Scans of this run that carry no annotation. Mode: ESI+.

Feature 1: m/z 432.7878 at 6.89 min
119.087 74
135.078 37
135.117 57
257.224 28
281.143 43
357.279 75
369.240 28
385.258 24
395.231 28
395.285 23
396.295 25
403.268 70
412.270 100
412.775 22
413.234 62
414.329 45
415.217 36
415.326 30
421.251 23
421.290 23
430.285 22
431.252 94

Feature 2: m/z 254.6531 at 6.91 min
91.052 11
105.044 10
145.101 10
147.117 10
156.062 15
163.148 13
189.052 13
192.990 13
211.973 14
212.125 14
216.823 16
217.076 20
221.134 12
225.134 100
233.131 20
234.138 61
235.089 13
237.147 18
239.153 16
242.127 14
245.198 13
250.875 11

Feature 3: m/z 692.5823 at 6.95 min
252.272 8
282.281 100
283.285 21
284.289 4
300.292 99
301.293 21

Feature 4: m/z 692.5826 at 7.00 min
127.074 3
173.135 4
253.270 3
265.288 4
282.282 100
282.935 4
283.286 27
290.011 3
293.222 3
299.965 4
300.294 94
301.296 28
302.299 4
342.199 3
357.284 3
415.275 3
483.310 3
556.690 3
644.448 5
658.876 4

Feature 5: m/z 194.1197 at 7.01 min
135.046 45
152.949 10
157.014 12
160.089 21
170.946 17
170.974 9
185.027 16
194.121 100

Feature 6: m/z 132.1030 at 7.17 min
86.096 100
104.011 7
132.103 68

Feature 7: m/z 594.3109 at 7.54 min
126.023 26
161.132 9
163.121 14
171.124 6
197.084 100
198.088 10
199.117 6
203.110 11
211.100 9
217.165 8
235.097 14
237.114 6
265.151 6
276.123 9
411.249 8
498.291 13
536.122 6
591.384 12
591.428 6
592.318 8
592.391 30
594.307 28

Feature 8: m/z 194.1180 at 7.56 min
86.097 6
120.083 14
130.999 7
136.053 3
148.957 7
149.011 7
167.073 8
170.965 10
174.096 6
192.132 8
194.120 100

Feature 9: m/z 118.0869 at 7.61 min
76.925 8
118.086 100

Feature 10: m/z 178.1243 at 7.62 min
95.086 6
119.051 5
131.002 6
149.019 16
150.872 5
161.112 8
178.125 100

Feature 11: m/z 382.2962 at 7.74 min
109.065 5
109.101 5
149.013 4
165.099 5
223.013 7
246.116 4
331.212 7
333.297 5
335.335 5
337.328 4
340.042 4
344.235 5
346.321 5
349.290 6
352.212 4
353.722 4
357.073 4
363.278 5
370.202 4
376.146 4
380.295 11
382.298 100

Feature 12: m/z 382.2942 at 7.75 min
91.052 4
107.086 4
116.070 8
117.067 5
121.107 6
123.113 4
131.000 3
145.114 3
183.119 4
190.974 5
335.203 4
337.201 5
342.163 4
363.265 5
364.776 4
365.317 4
365.663 5
371.007 3
376.267 7
380.235 3
380.262 4
382.297 100

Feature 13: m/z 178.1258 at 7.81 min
119.049 7
125.016 7
139.122 7
149.023 7
163.088 9
167.022 6
178.126 100

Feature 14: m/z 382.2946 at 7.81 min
82.063 4
94.073 4
143.088 5
149.061 4
154.947 4
159.116 4
179.111 4
234.837 5
257.045 4
269.874 6
277.133 5
301.732 5
307.174 4
311.218 4
316.217 4
321.144 5
326.690 4
338.309 5
347.761 4
373.270 5
380.281 6
382.297 100

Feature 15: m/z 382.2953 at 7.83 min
97.065 12
97.101 13
99.082 10
109.101 12
123.031 10
123.121 9
136.930 11
157.103 9
163.168 13
167.118 10
177.168 10
187.147 12
215.181 10
266.288 10
271.256 14
288.228 10
309.086 9
311.188 12
337.216 10
337.869 15
373.228 10
382.299 100

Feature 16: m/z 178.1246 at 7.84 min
91.051 11
95.086 9
112.992 10
119.047 21
123.116 11
149.012 13
158.997 11
178.127 100

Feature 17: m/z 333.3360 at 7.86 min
91.054 5
117.072 6
119.086 100
120.090 12
212.239 23
213.241 6
333.336 31

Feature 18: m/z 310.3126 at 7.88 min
79.053 6
81.069 19
85.069 7
111.083 12
123.120 9
140.996 7
149.013 7
155.043 7
175.074 8
197.158 9
201.088 8
222.042 7
231.035 7
267.962 11
271.134 10
276.202 7
280.304 11
281.306 11
282.703 7
292.308 11
302.159 7
310.315 100

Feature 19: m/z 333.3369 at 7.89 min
115.058 5
117.070 6
119.087 100
120.093 5
212.242 34
313.256 4
333.339 57

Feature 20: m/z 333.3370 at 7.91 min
95.087 4
117.071 6
119.086 100
120.089 9
136.113 6
160.082 3
199.170 3
212.241 35
213.243 8
303.109 4
304.205 4
305.675 3
314.209 4
331.084 3
331.740 5
333.335 48

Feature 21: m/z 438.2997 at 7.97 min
83.082 13
124.013 11
124.083 11
126.006 12
155.016 11
155.081 13
214.070 12
266.285 38
284.297 37
296.913 12
297.673 13
305.861 13
357.283 15
383.300 15
390.155 12
407.087 16
415.055 13
418.760 13
420.285 12
429.267 12
436.324 13
438.303 100

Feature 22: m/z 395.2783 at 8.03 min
77.037 4
84.080 3
85.029 4
118.921 4
121.109 5
149.130 4
155.020 4
171.995 3
173.122 5
215.185 4
286.159 4
287.196 4
297.228 4
299.165 7
315.113 3
352.213 4
354.166 4
357.267 4
359.310 5
373.195 4
393.293 6
395.277 100

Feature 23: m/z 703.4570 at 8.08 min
115.084 3
136.040 2
139.083 2
157.099 6
182.101 2
184.074 5
194.130 2
199.121 13
200.122 3
213.129 2
227.214 2
233.096 10
234.105 2
275.158 2
347.134 2
432.207 2
452.224 2
453.943 2
505.332 3
610.309 2
696.969 2
703.458 100

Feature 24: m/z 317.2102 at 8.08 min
86.058 6
108.091 9
133.003 9
147.074 11
184.076 10
196.093 8
209.050 9
230.069 12
247.097 10
259.127 10
261.116 9
269.074 12
270.148 8
273.162 10
279.115 7
284.165 9
286.118 6
287.212 9
288.145 11
311.123 7
315.189 7
317.213 100

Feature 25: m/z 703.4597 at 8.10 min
140.086 2
157.101 6
184.073 2
199.120 12
223.210 2
230.272 2
233.099 6
236.210 2
327.151 2
399.259 2
403.349 2
404.219 2
424.248 2
434.185 2
494.153 2
505.353 4
564.529 2
578.332 2
671.207 2
699.397 2
701.439 2
703.458 100

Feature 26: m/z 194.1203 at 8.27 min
135.046 52
142.982 11
164.988 6
167.077 14
177.023 7
178.156 5
194.119 100

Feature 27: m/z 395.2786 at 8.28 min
95.088 8
157.103 5
163.112 6
191.077 6
193.065 5
207.107 8
240.154 5
244.067 5
260.177 5
273.136 6
289.204 6
304.117 6
329.142 5
342.692 7
347.275 7
349.662 5
351.343 6
361.251 6
392.702 5
392.744 6
393.349 5
395.278 100

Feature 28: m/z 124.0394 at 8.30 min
123.056 11
124.009 6
124.040 100
124.088 25

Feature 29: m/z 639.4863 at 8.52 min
132.108 10
162.140 5
233.163 6
283.257 5
292.317 5
307.083 4
321.209 20
322.211 7
324.175 4
337.195 5
339.223 87
340.226 11
343.225 5
357.232 70
358.237 23
358.799 5
359.230 7
361.159 5
375.242 44
376.241 5
637.438 5
639.489 100

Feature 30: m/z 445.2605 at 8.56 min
128.103 11
149.140 14
195.137 36
197.086 100
200.160 10
225.110 11
230.183 11
241.156 11
257.132 13
261.189 11
295.142 11
299.225 12
324.756 15
339.250 12
341.691 18
346.198 10
350.260 11
387.279 13
427.245 19
428.239 11
443.235 18
445.257 51

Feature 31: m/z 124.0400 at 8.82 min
106.076 1
124.040 100

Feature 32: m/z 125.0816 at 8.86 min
78.030 42
84.958 52
120.983 40
125.078 100

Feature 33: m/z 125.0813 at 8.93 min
80.051 39
109.028 23
116.974 37
125.085 100

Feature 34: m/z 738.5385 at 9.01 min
126.024 79
135.120 13
147.112 11
161.138 13
213.132 12
241.157 11
288.126 10
337.255 40
338.259 16
355.267 22
438.134 9
445.167 13
462.272 51
464.258 14
480.281 100
481.281 17
482.283 18
498.285 57
499.299 26
500.311 13
515.837 15
735.431 19

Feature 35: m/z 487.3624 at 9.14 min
89.058 4
189.101 4
195.140 4
233.193 3
246.982 3
267.070 5
277.129 3
341.751 3
343.242 4
350.250 4
353.144 4
360.682 3
395.402 3
397.334 3
419.245 3
443.209 3
473.368 4
484.419 3
485.295 7
485.323 12
485.388 4
487.362 100

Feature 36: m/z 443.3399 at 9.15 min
81.075 5
85.027 9
107.086 4
149.098 5
173.135 4
211.146 5
295.209 5
301.179 4
304.699 4
313.181 5
335.163 4
339.216 4
351.315 5
356.213 4
361.246 4
391.377 4
424.302 4
424.384 4
428.197 4
440.813 5
441.307 9
443.335 100

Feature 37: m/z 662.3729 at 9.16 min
125.093 26
169.089 16
171.050 14
197.083 100
229.052 18
237.117 64
263.129 32
264.131 14
285.137 14
339.214 15
399.011 17
442.730 14
446.273 15
459.304 16
477.345 16
478.304 19
486.319 16
537.359 16
659.462 19
660.446 17
660.495 14
662.369 87

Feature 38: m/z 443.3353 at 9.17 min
111.122 3
121.104 6
135.119 4
137.135 4
177.169 5
184.142 4
202.136 5
233.113 3
254.140 4
259.082 3
284.235 4
299.256 7
300.263 4
313.208 5
337.224 3
341.242 5
343.198 3
355.192 3
393.253 4
422.334 3
425.759 3
443.332 100

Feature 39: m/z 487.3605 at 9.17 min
117.073 4
138.019 4
165.168 3
185.132 4
218.115 4
219.057 4
249.183 5
275.200 4
288.188 4
313.272 3
330.241 4
331.226 5
337.260 4
347.701 3
356.235 4
358.040 3
404.781 4
485.074 3
485.245 4
485.295 8
485.324 15
487.361 100

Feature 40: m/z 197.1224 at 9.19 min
74.928 5
86.976 14
95.049 9
98.063 9
119.002 7
134.994 13
137.133 12
139.070 12
149.011 8
161.136 32
163.151 9
167.023 40
167.089 11
171.971 7
181.138 10
181.165 8
183.068 9
185.033 7
194.800 13
197.119 100

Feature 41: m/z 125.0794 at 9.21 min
78.032 35
83.059 25
84.937 41
84.956 55
116.973 68
125.081 100

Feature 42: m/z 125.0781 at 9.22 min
82.064 32
84.959 65
116.973 23
125.079 100

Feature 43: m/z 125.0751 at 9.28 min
80.048 24
108.047 39
109.026 28
115.966 27
125.075 100

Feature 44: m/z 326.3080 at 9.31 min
83.086 4
93.074 4
101.059 4
111.080 4
121.107 5
131.994 5
137.133 7
153.125 4
240.022 5
257.239 5
258.818 5
265.255 7
266.143 5
278.150 4
281.857 5
287.168 4
308.294 5
310.292 5
320.017 4
324.138 5
324.327 5
326.310 100

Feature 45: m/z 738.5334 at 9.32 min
126.023 31
148.124 8
163.113 12
201.155 7
210.132 7
211.163 8
337.255 17
339.697 9
354.244 7
355.233 8
355.262 24
356.269 15
415.286 11
451.447 8
456.694 8
462.269 19
463.266 8
480.278 100
481.275 22
498.293 21
499.295 14
516.807 8

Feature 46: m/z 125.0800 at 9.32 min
84.045 22
84.958 60
93.964 21
125.081 100

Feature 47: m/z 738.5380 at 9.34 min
126.021 30
127.028 9
147.120 13
239.263 8
283.283 8
295.243 8
302.148 10
319.242 10
337.252 22
339.267 14
355.273 13
430.983 8
462.271 22
480.279 100
481.284 42
498.290 36
499.298 20
561.408 8
599.464 8
655.412 9
712.451 11
735.483 14

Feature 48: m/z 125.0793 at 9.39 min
79.034 70
80.046 100
96.043 73
102.970 67
112.986 93

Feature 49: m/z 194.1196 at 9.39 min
120.082 8
131.003 14
135.045 29
149.009 16
151.087 11
177.125 10
194.120 100

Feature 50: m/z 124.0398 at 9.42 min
78.031 2
80.048 2
84.057 4
116.974 2
124.041 100

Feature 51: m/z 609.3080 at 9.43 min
165.091 100
166.094 10
197.081 7
319.253 6
341.124 6
431.385 20
432.387 14
433.248 6
468.238 8
477.235 7
478.242 14
537.251 8
550.290 8
563.263 6
565.260 9
574.309 6
590.520 7
602.313 6
606.378 11
607.403 8
607.488 6
609.302 89

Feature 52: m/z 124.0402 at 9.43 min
123.035 2
123.055 12
123.094 5
124.040 100
124.089 34

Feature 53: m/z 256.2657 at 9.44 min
85.101 13
86.103 7
113.134 6
126.034 13
128.978 7
131.003 6
144.067 6
148.979 8
159.972 5
174.116 6
186.031 7
188.003 10
188.120 7
190.001 5
208.017 7
209.996 7
214.126 5
219.130 7
234.145 7
236.934 6
240.236 5
256.267 100

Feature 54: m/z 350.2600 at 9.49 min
81.071 7
95.084 11
98.976 5
99.020 10
112.032 24
121.035 6
130.999 6
184.072 7
223.057 25
223.145 7
224.056 7
231.143 26
245.134 8
260.110 6
264.262 6
295.199 14
313.205 8
323.242 6
331.212 10
332.228 11
336.756 8
350.262 100

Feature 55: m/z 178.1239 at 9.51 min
114.971 5
116.003 4
119.044 11
121.067 7
136.100 4
141.001 5
166.012 5
167.023 11
178.126 100

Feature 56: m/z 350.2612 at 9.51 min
82.983 12
106.066 12
112.026 21
185.067 11
192.062 9
223.027 12
223.052 13
231.135 15
239.240 8
274.224 11
302.172 13
304.161 9
304.274 9
311.167 10
313.211 22
313.266 9
331.216 28
334.302 12
340.208 19
348.256 13
348.295 16
350.263 100

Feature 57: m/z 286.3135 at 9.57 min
83.919 7
85.103 8
110.105 6
113.102 12
154.942 6
163.000 14
166.061 8
205.036 8
216.992 5
238.038 6
242.176 7
243.151 8
257.235 6
263.012 7
267.168 9
286.310 100

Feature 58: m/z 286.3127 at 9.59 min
85.097 12
90.978 11
125.096 8
141.040 12
178.989 9
181.053 7
191.036 9
235.851 8
244.207 13
245.147 9
286.314 100

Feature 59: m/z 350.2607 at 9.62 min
91.055 4
121.036 4
131.007 15
149.013 6
159.949 4
167.020 4
171.113 6
223.046 6
247.089 5
296.209 4
308.255 4
313.182 5
313.209 12
313.279 13
327.951 4
331.216 23
331.289 9
332.220 4
333.299 5
336.762 4
338.305 4
350.263 100

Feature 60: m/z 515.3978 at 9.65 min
95.084 4
142.026 5
149.011 5
203.129 5
223.051 12
231.146 20
295.194 6
313.209 9
314.204 7
331.220 22
349.239 8
350.261 100
350.763 58
351.259 16
355.287 5
387.243 10
405.259 5
495.341 5
512.298 6
513.323 11
513.360 16
515.403 26

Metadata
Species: Mus musculus
Acquired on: maXis
Preparation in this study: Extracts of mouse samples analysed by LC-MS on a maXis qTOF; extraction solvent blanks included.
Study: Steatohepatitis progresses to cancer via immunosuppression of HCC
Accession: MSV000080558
